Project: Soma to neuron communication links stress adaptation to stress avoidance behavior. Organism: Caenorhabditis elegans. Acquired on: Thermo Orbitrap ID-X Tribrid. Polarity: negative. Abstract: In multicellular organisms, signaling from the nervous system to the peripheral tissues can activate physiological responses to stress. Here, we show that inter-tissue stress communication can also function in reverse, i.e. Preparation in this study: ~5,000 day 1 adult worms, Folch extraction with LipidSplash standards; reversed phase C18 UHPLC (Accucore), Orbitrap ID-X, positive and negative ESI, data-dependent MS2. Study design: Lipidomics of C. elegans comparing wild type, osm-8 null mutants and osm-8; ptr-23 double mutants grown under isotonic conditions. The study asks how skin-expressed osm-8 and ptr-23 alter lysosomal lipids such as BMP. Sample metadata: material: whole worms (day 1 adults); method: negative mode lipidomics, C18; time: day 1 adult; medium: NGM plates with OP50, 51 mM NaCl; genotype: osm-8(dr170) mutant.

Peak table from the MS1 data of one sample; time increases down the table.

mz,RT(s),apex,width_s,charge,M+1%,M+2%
658.4090,269,5.7e4,9,-,-,-
431.2648,269,5.1e4,40,-,-,-
605.3179,269,4.2e4,23,-,-,-
420.2319,269,3.7e4,21,-,-,-
387.2514,270,2.5e5,8,-,-,-
546.3177,270,1.8e5,8,-,-,-
493.2474,270,1.4e5,8,-,-,-
894.5491,270,1.0e5,32,1,58,-
644.3928,270,8.5e4,6,-,-,-
918.5488,270,5.8e4,20,1,61,-
523.4366,270,5.4e4,58,-,-,-
299.0061,270,4.7e4,24,-,-,-
403.3062,270,4.7e4,12,-,-,-
535.3122,270,4.7e4,50,-,-,-
289.9926,270,4.1e4,6,-,-,-
411.2021,270,4.0e4,29,-,-,-
435.1871,270,4.0e4,24,-,-,-
465.1983,272,8.1e4,6,-,-,-
914.5741,272,6.7e4,24,-,-,-
798.4916,272,4.6e4,15,-,-,-
367.2276,273,1.8e5,9,-,-,-
694.4297,273,9.8e4,6,-,-,-
860.5646,273,7.4e4,18,-,-,-
523.4730,273,6.2e4,20,-,-,-
327.2903,273,5.6e4,6,-,-,-
548.3333,275,2.4e5,6,-,-,-
494.3250,275,2.3e5,6,-,-,-
499.3639,275,5.9e4,37,-,-,-
577.2865,275,4.8e4,30,-,-,-
345.1189,275,4.7e4,17,-,-,-
499.2545,275,4.6e4,17,-,-,-
393.2127,275,4.6e4,41,-,-,-
443.3011,275,4.3e4,8,-,-,-
449.2032,277,2.5e5,12,1,20,-
424.3875,277,1.5e5,35,-,-,-
497.4211,277,1.2e5,52,1,32,-
876.5601,277,1.2e5,12,-,-,-
912.5595,277,8.6e4,47,-,-,-
813.4711,277,6.4e4,64,-,-,-
551.3072,277,5.4e4,34,-,-,-
290.1326,277,5.2e4,53,-,-,-
311.1135,277,5.1e4,38,-,-,-
455.2285,277,4.5e4,24,-,-,-
376.1692,277,4.4e4,32,-,-,-
800.5072,277,4.2e4,6,-,-,-
643.1557,277,4.0e4,18,-,-,-
605.2815,277,3.9e4,14,-,-,-
404.2004,277,3.9e4,12,-,-,-
358.1950,277,3.8e4,29,-,-,-
437.2026,278,6.2e4,26,-,-,-
314.0774,278,5.6e4,8,-,-,-
583.3850,278,4.8e4,11,-,-,-
471.2960,278,4.3e4,23,-,-,-
387.2749,278,3.9e4,26,-,-,-
577.2330,280,1.4e5,9,-,-,-
315.0752,280,4.6e4,6,-,-,-
297.0470,281,1.2e5,9,-,-,-
304.2362,281,6.9e4,15,-,-,-
473.2745,281,6.9e4,49,-,-,-
299.0060,281,5.0e4,11,-,-,-
339.2538,281,4.0e4,14,-,-,-
913.5628,281,4.0e4,20,-,-,-
293.2485,283,2.2e5,9,1,22,-
515.1265,283,6.3e4,8,-,-,-
416.3380,283,6.1e4,6,-,-,-
895.5523,283,4.1e4,9,-,-,-
471.3324,284,9.2e4,9,-,-,-
929.5022,284,6.9e4,8,-,-,-
435.1512,286,1.2e5,17,-,-,-
742.4435,286,1.1e5,6,1,45,-
503.2136,287,1.1e5,17,-,-,-
524.2765,287,8.2e4,6,-,-,-
437.3998,287,4.4e4,9,-,-,-
399.1657,289,8.7e4,102,-,-,-
443.1922,289,7.4e4,30,-,-,-
305.0231,289,7.2e4,120,-,-,-
295.1186,289,6.8e4,75,-,-,-
272.1220,289,5.8e4,50,-,-,-
331.1761,290,2.6e5,160,-,-,-
453.3946,290,1.9e5,44,-,-,-
858.5491,290,1.6e5,24,-,-,-
484.2132,290,1.5e5,12,-,-,-
485.2391,290,1.1e5,11,-,-,-
451.2184,290,9.6e4,18,-,-,-
397.2231,290,9.4e4,14,-,-,-
595.4944,290,9.0e4,9,-,-,-
856.5333,290,8.5e4,12,-,-,-
432.2317,290,7.3e4,15,-,-,-
376.2057,290,7.2e4,9,-,-,-
481.2288,290,7.0e4,21,-,-,-
798.4918,290,6.6e4,18,-,-,-
360.1742,290,6.3e4,53,-,-,-
786.4916,290,6.0e4,12,-,-,-
529.3017,290,5.2e4,33,-,-,-
259.0820,292,2.4e5,8,-,-,-
413.2214,292,2.3e5,8,-,-,-
432.1928,292,2.0e5,8,-,-,-
313.1656,292,2.0e5,70,-,-,-
401.1815,292,2.0e5,20,-,-,-
327.1448,292,1.8e5,21,-,-,-
